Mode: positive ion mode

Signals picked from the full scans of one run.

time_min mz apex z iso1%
8.58 230.141 5.2e3 - -
8.59 149.023 1.8e4 - -
8.59 413.632 1.2e4 1 9
8.59 436.343 3.4e3 1 21
8.59 429.239 1.2e4 1 26
8.59 121.027 5.0e3 - -
8.59 167.033 4.8e3 - -
8.61 359.240 7.5e3 - -
8.61 247.167 6.6e3 - -
8.62 582.365 3.4e3 - -
8.63 229.139 1.2e4 - -
8.63 550.628 9.2e3 1 42
8.63 247.163 7.4e3 - -
8.63 133.073 3.1e3 - -
8.64 215.089 3.1e3 - -
8.64 261.130 1.6e4 1 11
8.64 235.043 3.7e3 - -
8.66 248.055 4.9e3 - -
8.66 403.235 4.3e3 - -
8.66 459.302 9.5e3 1 37
8.66 504.357 9.3e3 1 37
8.66 481.284 6.8e3 1 30
8.66 247.167 6.5e3 - -
8.66 347.170 3.0e3 - -
8.67 489.364 3.7e3 - -
8.67 218.151 3.4e3 - -
8.67 427.301 4.6e3 - -
8.68 190.107 4.1e3 - -
8.68 621.432 3.2e3 - -
8.69 444.330 8.5e3 - -
8.69 280.095 4.5e3 - -
8.69 139.096 4.1e3 - -
8.69 152.117 3.8e3 - -
8.70 162.101 5.6e3 - -
8.70 230.138 4.2e3 - -
8.70 362.901 2.9e3 - -
8.71 218.148 3.3e3 - -
8.72 229.142 1.2e4 - -
8.72 243.941 3.8e3 - -
8.72 708.494 3.1e3 - -
8.72 230.141 4.2e3 - -
8.72 489.359 2.9e3 - -
8.73 176.117 3.4e3 - -
8.73 220.023 7.0e3 - -
8.74 177.112 3.9e3 - -
8.76 247.167 5.2e3 - -
8.76 357.137 4.9e3 - -
8.76 321.315 4.7e3 1 23
8.76 280.095 4.3e3 - -
8.76 538.340 2.9e3 1 28
8.77 235.043 2.9e3 - -
8.78 230.141 4.3e3 - -
8.80 245.099 4.4e3 - -
8.81 166.105 1.1e4 - -
8.82 190.104 3.4e3 - -
8.83 245.096 4.7e3 - -
8.83 312.325 1.6e4 1 21
8.84 235.043 2.9e3 - -
8.85 441.296 1.8e4 1 25
8.86 419.314 5.6e3 1 30
8.86 533.386 3.2e3 - -
8.91 426.216 2.9e3 - -
8.92 158.962 2.9e3 - -
8.95 245.099 4.4e3 - -
8.95 362.902 3.4e3 - -
8.97 248.055 3.5e3 - -
8.99 220.026 5.9e3 - -
9.00 332.333 1.9e4 - -
9.00 284.294 1.8e4 - -
9.00 312.326 1.1e4 - -
9.00 140.999 8.5e3 - -
9.00 316.928 8.0e3 - -
9.00 310.309 7.2e3 - -
9.00 167.992 6.9e3 - -
9.00 280.094 6.2e3 - -
9.00 132.052 4.7e3 - -
9.00 318.920 3.4e3 - -
9.01 314.108 4.1e3 - -
9.01 230.141 3.0e3 - -
9.02 620.434 4.5e3 1 41
9.02 176.120 2.9e3 - -
9.02 151.089 2.8e3 - -
9.03 245.099 4.2e3 - -
9.03 314.114 3.6e3 - -
9.05 406.265 3.5e3 - -
9.05 455.313 6.9e3 1 30
9.08 314.108 3.4e3 - -
9.10 166.107 8.6e3 - -
9.11 248.055 3.8e3 - -
9.12 245.096 4.0e3 - -
9.14 220.026 5.5e3 - -
9.15 270.279 3.4e3 - -
9.18 230.141 3.0e3 - -
9.19 220.023 5.8e3 1 16
9.20 270.275 3.4e3 - -
9.21 328.127 3.0e3 - -
9.22 245.099 4.3e3 - -
9.22 270.279 3.6e3 - -
9.30 176.117 3.1e3 - -
9.31 190.956 4.8e3 - -
9.31 248.055 3.6e3 - -
9.32 220.023 5.3e3 1 14
9.32 139.098 3.2e3 - -
9.34 406.268 3.4e3 - -
9.34 349.180 3.3e3 - -
9.35 152.118 3.4e3 - -
9.36 245.099 4.7e3 - -
9.36 236.070 3.9e3 - -
9.39 220.023 5.0e3 - -
9.40 220.026 5.8e3 - -
9.42 230.138 3.0e3 - -
9.43 229.139 9.1e3 - -
9.43 245.099 4.1e3 - -
9.44 429.368 3.6e3 - -
9.44 248.055 3.3e3 - -
9.44 429.374 3.7e3 - -
9.45 220.023 5.0e3 - -
9.47 247.163 2.9e3 - -
9.49 625.388 2.9e3 - -
9.50 332.333 1.8e4 - -
9.50 338.339 1.1e4 - -
9.50 310.312 1.1e4 - -
9.50 393.210 7.5e3 - -
9.50 280.096 7.2e3 - -
9.50 120.080 6.9e3 - -
9.50 167.993 6.6e3 - -
9.50 140.998 6.2e3 - -
9.50 132.053 4.5e3 - -
9.50 318.927 4.4e3 - -
9.50 339.346 3.3e3 - -
9.51 188.957 5.5e3 - -
9.52 229.142 1.1e4 - -
9.52 236.070 4.7e3 - -
9.52 362.902 4.3e3 - -
9.53 488.355 4.8e3 - -
9.53 245.099 4.8e3 - -
9.53 230.141 3.5e3 - -
9.54 152.118 3.7e3 - -
9.55 139.096 3.7e3 - -
9.55 360.905 2.9e3 - -
9.56 220.023 5.3e3 - -
9.57 230.138 3.0e3 - -
9.58 349.183 4.2e3 - -
9.62 230.141 3.4e3 - -
9.63 406.263 4.1e3 - -
9.63 245.099 5.2e3 - -
9.63 236.073 4.6e3 - -
9.64 425.216 3.0e3 - -
9.65 229.142 9.4e3 - -
9.66 236.070 4.8e3 - -
9.67 175.096 2.9e3 - -
9.67 176.116 3.0e3 - -
9.69 245.099 4.9e3 - -
9.69 247.167 3.2e3 - -
9.71 177.116 3.1e3 - -
9.73 247.163 3.1e3 - -
9.76 217.107 1.8e4 - -
9.77 243.938 4.6e3 - -
9.78 229.139 9.7e3 - -
9.78 220.023 5.2e3 - -
9.79 229.142 9.5e3 - -
9.79 248.055 3.4e3 - -
9.79 243.941 4.5e3 - -
9.80 247.167 3.4e3 - -
9.82 217.107 1.9e4 - -
9.82 243.944 4.4e3 - -
9.85 230.141 3.0e3 - -
9.86 220.026 5.3e3 - -
9.87 229.142 1.0e4 - -
9.87 416.359 7.7e3 - -
9.87 415.356 5.0e3 - -
9.87 247.167 3.7e3 1 16
9.88 416.364 7.8e3 1 31
9.91 217.104 1.8e4 - -
9.91 245.099 4.8e3 - -
9.92 230.141 3.2e3 - -
9.95 220.023 5.7e3 - -
10.00 338.341 1.1e4 - -
10.00 140.999 8.9e3 - -
10.00 316.930 7.6e3 - -
10.00 212.070 7.1e3 - -
10.00 393.211 7.0e3 - -
10.00 403.240 4.0e3 - -
10.01 218.151 3.3e3 - -
10.01 406.263 4.2e3 - -
10.01 620.434 4.0e3 - -
10.01 494.315 4.0e3 - -
10.01 248.059 3.3e3 - -
10.02 236.070 5.8e3 - -
10.02 247.167 4.7e3 - -
10.03 229.139 1.0e4 - -
10.03 488.356 5.1e3 - -
10.06 248.055 3.6e3 - -
10.07 220.026 5.5e3 - -
10.09 236.073 5.7e3 - -
10.09 230.141 3.2e3 - -
10.09 229.142 1.0e4 - -
10.13 245.099 5.1e3 - -
10.14 349.180 4.1e3 - -
10.14 362.916 3.7e3 - -
